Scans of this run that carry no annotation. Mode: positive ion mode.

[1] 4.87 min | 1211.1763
226.119|36
323.173|14
327.166|16
436.255|29
469.277|19
511.287|27
624.368|16
687.381|100
687.883|86
688.384|29

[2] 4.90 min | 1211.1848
226.120|34
244.165|16
323.171|13
436.257|28
440.252|11
469.277|15
511.288|22
687.381|100
687.883|77
688.384|32

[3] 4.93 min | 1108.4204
183.149|10
226.119|46
345.177|100
346.181|16
436.255|32
437.259|8
555.311|14
640.381|7
780.424|21
781.427|9

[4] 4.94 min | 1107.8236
183.150|11
211.144|11
226.119|57
345.177|100
346.181|18
408.261|9
436.257|41
555.313|13
780.426|21
781.428|9

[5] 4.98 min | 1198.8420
183.149|23
226.118|55
323.172|23
436.255|49
511.288|30
624.370|27
687.381|100
687.883|73
688.385|34
1059.621|22

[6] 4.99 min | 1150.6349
183.149|27
211.143|26
226.118|100
244.130|77
323.170|30
341.180|59
436.254|42
511.283|33
624.371|23
905.490|22

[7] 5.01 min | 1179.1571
183.149|14
226.118|84
323.171|22
341.182|100
342.185|22
436.256|35
511.287|19
624.370|16
905.487|20
1059.618|16

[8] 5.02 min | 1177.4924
226.118|90
323.172|21
341.181|100
342.185|20
436.256|33
511.287|20
624.370|17
887.475|16
905.489|21
1059.623|16

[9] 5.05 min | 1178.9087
183.149|18
226.118|100
323.172|22
341.181|91
342.183|20
436.255|36
511.286|18
624.367|18
905.488|25
1059.617|21

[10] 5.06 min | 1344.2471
226.119|13
286.138|8
323.172|14
341.182|7
399.225|8
436.253|9
438.235|100
439.238|23
440.246|6
624.373|6

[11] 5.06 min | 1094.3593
86.098|22
183.149|49
211.146|34
226.119|100
323.174|47
327.164|22
436.255|40
511.288|31
598.299|22
624.369|31

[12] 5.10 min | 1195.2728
183.150|45
211.145|44
226.119|100
268.130|58
286.140|69
323.172|49
381.212|59
399.224|74
436.255|70
1060.604|49

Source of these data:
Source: Homo sapiens
Instrument: maXis
Preparation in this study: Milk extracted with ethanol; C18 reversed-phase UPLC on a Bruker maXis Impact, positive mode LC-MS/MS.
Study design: Human breast milk from mothers of late preterm infants was profiled by untargeted metabolomics.
Sample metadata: method: C18 RP-UPLC, positive mode, Bruker maXis Impact; material: breast milk; clinical group: healthy; extract: ethanol
Repository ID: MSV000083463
